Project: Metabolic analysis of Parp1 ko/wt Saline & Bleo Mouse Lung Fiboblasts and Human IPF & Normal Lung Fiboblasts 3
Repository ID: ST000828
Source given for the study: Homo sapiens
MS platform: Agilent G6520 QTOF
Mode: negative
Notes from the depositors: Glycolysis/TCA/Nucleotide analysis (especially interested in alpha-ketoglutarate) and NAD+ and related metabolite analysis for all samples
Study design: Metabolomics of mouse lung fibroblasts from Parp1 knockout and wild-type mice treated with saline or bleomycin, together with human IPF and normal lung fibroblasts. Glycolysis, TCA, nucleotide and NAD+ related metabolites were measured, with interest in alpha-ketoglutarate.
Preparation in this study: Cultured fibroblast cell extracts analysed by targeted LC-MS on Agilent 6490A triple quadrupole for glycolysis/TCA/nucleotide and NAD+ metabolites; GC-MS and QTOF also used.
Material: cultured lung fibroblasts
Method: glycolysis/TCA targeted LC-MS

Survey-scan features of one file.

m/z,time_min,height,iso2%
375.016,14.94,2.3e3,-
184.001,14.95,1.9e3,-
959.987,15.25,1.8e3,-
903.460,15.27,4.3e3,-
249.034,15.34,2.5e3,-
218.034,15.39,3.2e3,-
168.041,15.42,1.1e4,-
242.079,15.45,5.2e3,-
256.235,15.60,1.8e3,-
247.040,15.67,5.8e3,-
197.969,15.95,3.4e3,-
247.088,15.95,2.2e3,-
288.119,15.97,1.5e4,3
140.011,15.99,3.3e4,-
78.959,15.99,4.9e3,-
289.119,15.99,2.6e3,-
274.103,16.00,3.5e3,-
326.094,16.04,2.1e3,-
304.114,16.07,1.9e4,-
260.088,16.09,2.3e3,-
232.923,16.27,4.3e3,-
208.934,16.32,4.5e3,-
286.911,16.34,2.7e3,-
210.930,16.35,2.2e3,-
896.015,16.52,2.6e3,-
401.989,16.55,1.8e3,-
328.057,16.57,1.7e4,7
272.088,16.57,9.3e3,-
344.030,16.57,8.0e3,-
306.076,16.59,2.4e5,6
635.140,16.59,4.8e3,17
386.015,16.59,2.5e3,-
143.046,16.59,2.5e3,-
651.114,16.60,2.3e3,27
998.020,16.65,1.8e3,-
295.042,16.77,1.9e3,-
641.209,16.80,1.7e3,-
641.205,16.82,1.8e3,-
286.911,16.89,2.5e3,-
526.164,16.94,1.5e4,-
399.044,16.99,2.5e3,-
328.114,17.00,5.4e4,3
217.082,17.00,4.0e3,-
203.066,17.02,1.9e3,-
189.052,17.04,2.8e3,-
305.098,17.04,2.8e3,-
303.085,17.04,2.3e3,-
261.068,17.10,2.8e3,-
188.056,17.12,3.9e3,-
210.028,17.12,3.2e3,-
261.071,17.12,2.9e3,-
218.067,17.12,2.6e3,-
307.111,17.14,2.9e4,10
174.041,17.14,3.6e3,-
333.091,17.14,1.9e3,-
154.946,17.15,2.6e3,-
289.100,17.17,5.9e3,-
229.134,17.17,5.6e3,-
290.042,17.19,2.0e3,-
211.001,17.20,3.0e3,-
187.097,17.22,1.9e3,-
147.029,17.24,2.7e3,-
613.140,17.24,2.5e3,-
117.018,17.25,3.3e3,-
71.014,17.25,3.3e3,-
613.136,17.25,2.8e3,-
71.013,17.27,3.4e3,-
133.013,17.29,7.5e4,2
115.003,17.29,1.7e4,-
275.020,17.34,2.8e3,-
536.071,17.34,1.7e3,-
112.040,17.35,2.4e3,-
286.969,17.37,2.2e3,-
229.011,17.40,3.3e4,-
154.951,17.40,2.4e3,-
171.006,17.44,9.6e3,-
236.987,17.44,4.1e3,-
138.978,17.45,4.1e3,-
459.028,17.45,2.9e3,-
314.964,17.45,1.9e3,-
264.037,17.45,1.9e3,-
265.042,17.47,2.2e4,-
96.969,17.47,8.1e3,-
495.060,17.47,2.1e3,-
353.048,17.49,5.1e4,7
289.032,17.49,7.6e3,-
363.010,17.50,3.2e3,-
259.021,17.54,2.4e4,-
326.979,17.54,5.4e3,-
356.989,17.55,3.5e3,-
644.030,17.57,1.9e3,-
606.072,17.60,2.6e4,7
628.053,17.60,1.9e3,-
322.043,17.62,1.3e4,-
784.146,17.62,2.7e3,-
288.954,17.62,1.9e3,-
565.046,17.65,2.8e4,6
603.001,17.67,2.6e3,-
305.042,17.67,1.9e3,-
288.948,17.67,1.8e3,-
664.115,17.69,4.4e3,8
425.077,17.69,2.7e3,-
587.026,17.70,3.3e3,-
333.090,17.72,4.0e3,-
348.073,17.72,2.0e3,-
255.113,17.74,4.3e3,-
406.013,17.75,2.0e3,-
348.066,17.77,2.4e3,-
368.036,17.77,2.1e3,-
346.055,17.79,1.1e5,3
693.116,17.79,5.8e3,9
419.987,17.79,4.0e3,-
384.008,17.79,2.0e3,-
404.013,17.80,4.1e3,-
421.988,17.80,1.7e3,-
670.089,17.84,5.2e3,9
208.933,17.84,1.7e3,-
165.019,17.85,2.9e3,-
247.041,17.85,1.7e3,-
396.958,17.85,1.7e3,-
323.027,17.87,5.6e4,3
121.029,17.87,3.1e3,-
424.031,17.87,2.4e3,-
380.986,17.87,1.9e3,-
200.985,17.87,1.8e3,-
478.981,17.90,1.9e3,-
647.062,17.92,2.3e3,-
401.004,17.94,3.4e3,-
444.030,17.95,5.0e3,-
421.002,17.95,4.6e3,-
112.937,17.95,2.3e3,-
493.024,17.97,1.7e3,-
174.946,18.07,1.5e4,-
216.927,18.07,3.8e3,-
168.989,18.07,2.0e3,-
232.904,18.09,4.0e3,-
314.890,18.09,2.0e3,-
236.903,18.09,1.8e3,-
176.937,18.10,4.4e3,-
194.945,18.10,3.3e3,-
229.012,18.14,3.0e3,-
312.890,18.14,2.2e3,-
234.912,18.15,3.5e3,-
252.922,18.15,2.0e3,-
312.887,18.15,1.9e3,-
236.025,18.19,1.8e3,-
286.911,18.32,2.5e3,50
134.894,18.44,1.4e4,-
136.891,18.45,5.4e3,-
611.142,18.47,8.8e3,18
194.905,18.47,6.2e3,-
116.928,18.47,1.9e3,-
649.098,18.47,1.8e3,33
135.894,18.49,1.7e3,-
827.984,18.50,2.0e3,-
210.929,18.59,2.4e3,-
400.004,18.65,1.7e3,-
362.049,18.67,2.1e4,3
194.906,18.69,2.5e3,-
457.156,18.72,2.0e4,6
132.867,18.72,2.4e3,-
346.123,18.72,2.0e3,-
261.069,18.77,2.6e3,-
134.864,18.84,3.2e3,-
232.923,18.87,4.0e3,-
248.033,18.89,1.8e3,-
248.036,18.92,1.8e3,-
247.041,18.97,4.3e3,-
347.038,19.02,1.6e4,4
343.072,19.04,2.6e3,-
384.994,19.05,2.3e3,-
208.934,19.09,4.2e3,-
249.035,19.12,2.0e3,-
275.016,19.20,4.4e3,-
605.997,19.20,1.9e3,-
301.012,19.34,2.7e3,-
742.064,19.34,2.5e3,-
191.019,19.35,7.6e4,-
116.025,19.35,6.9e3,-
111.008,19.35,4.0e3,-
197.039,19.37,5.9e4,-
294.992,19.37,3.9e3,-
271.997,19.39,2.1e3,-
780.026,19.39,1.8e3,-
129.019,19.45,2.6e3,-
580.028,19.50,1.8e3,-
184.985,19.54,6.6e3,-
616.980,19.54,2.4e3,-
579.025,19.55,9.2e3,-
173.004,19.55,2.9e3,-
222.942,19.57,2.1e3,-
134.864,19.65,1.8e3,-
402.010,19.72,5.5e3,-
283.263,19.72,3.7e3,-
249.037,19.87,2.2e3,-
210.926,19.89,2.5e3,-
249.034,19.90,1.9e3,-
959.987,19.92,1.8e3,-
210.928,19.99,2.4e3,-
537.907,20.09,2.0e3,55
402.993,20.10,1.2e4,-
440.949,20.10,2.4e3,-
426.020,20.12,5.0e4,3
448.001,20.12,2.7e3,-
441.037,20.15,5.0e3,-
463.976,20.17,9.0e3,12
440.130,20.24,3.2e3,-
249.036,20.29,2.0e3,-
807.989,20.40,1.7e3,-
368.998,20.59,2.4e3,-
376.943,20.64,1.0e4,11
360.970,20.64,2.8e3,-
338.987,20.65,3.4e4,-
442.015,20.92,1.1e4,-
479.970,20.92,2.4e3,-
959.984,21.10,1.8e3,-
249.033,21.19,1.8e3,-
247.040,21.24,4.6e3,-
426.020,21.29,2.0e3,-
174.957,21.29,1.7e3,-
481.975,21.42,4.0e3,-
174.954,21.65,1.9e3,-
288.908,21.65,1.8e3,-
520.914,21.74,2.6e3,-
482.959,21.75,8.3e3,-
402.993,21.79,2.2e3,-
565.927,21.87,1.9e3,-
426.020,21.89,7.4e3,-
191.018,21.89,2.1e3,-
505.986,21.90,3.9e4,4
543.942,21.90,1.1e4,11
527.967,21.90,3.0e3,-
581.906,21.90,2.4e3,-
581.900,21.92,2.2e3,20
286.911,22.29,3.4e3,-
288.906,22.72,1.7e3,-
521.981,22.77,5.9e3,-
881.023,22.79,2.9e3,-
1030.011,22.84,5.9e3,-
908.051,22.90,2.2e3,-
174.954,22.94,2.3e3,-
980.016,23.20,1.0e6,4
880.020,23.20,1.3e4,-
1062.017,23.20,3.6e3,-
1033.986,23.20,2.4e3,-
247.039,23.54,3.4e3,-
288.908,23.89,1.7e3,-
959.979,24.02,1.8e3,-
210.929,24.57,4.2e3,-
330.916,24.62,2.0e3,-
908.051,24.74,2.0e3,-
173.957,24.80,3.0e3,-
258.920,24.90,4.4e3,-
336.897,25.02,2.4e3,-
896.016,25.97,2.2e3,-
959.983,25.97,1.8e3,-
249.037,26.05,1.8e3,-
174.955,26.07,2.8e3,-
1062.017,26.09,3.3e3,-
232.924,26.22,6.9e3,-
312.907,26.25,2.3e3,-
330.917,26.34,2.1e3,-
208.934,26.42,8.5e3,-
172.957,26.80,2.1e4,-
136.936,26.80,3.0e3,-
154.946,26.84,1.1e4,-
1042.040,26.87,2.1e3,-
1105.776,27.09,1.8e3,-
235.180,27.15,2.4e3,-
281.247,27.20,1.8e3,-
241.216,27.24,2.7e3,-
256.236,27.25,5.1e3,-
311.168,27.30,3.3e3,-
247.040,27.60,6.1e3,-
210.932,27.65,2.6e3,-
293.177,27.69,1.9e3,-
249.034,27.97,3.1e3,-
261.057,27.97,2.1e3,-
286.910,28.17,2.3e3,-
261.059,28.22,2.2e3,-
258.920,28.40,1.8e3,-
285.099,28.49,1.9e3,-
286.911,28.64,2.1e3,-
285.097,28.97,2.2e3,-
241.216,29.44,2.3e3,-
249.033,29.50,3.7e3,-
227.201,29.54,1.9e3,-
967.998,29.82,2.3e3,-
261.059,30.42,2.6e3,-
210.930,30.52,2.0e3,-
227.200,31.10,1.7e3,-
157.122,31.44,2.4e3,-
241.217,31.49,2.1e3,-
176.044,31.60,1.8e3,-
193.053,31.77,1.8e3,-
285.100,31.99,2.6e3,-
210.929,32.29,1.8e3,-
171.137,32.44,1.8e3,-
157.123,33.43,2.0e3,-
232.924,33.65,1.8e3,-
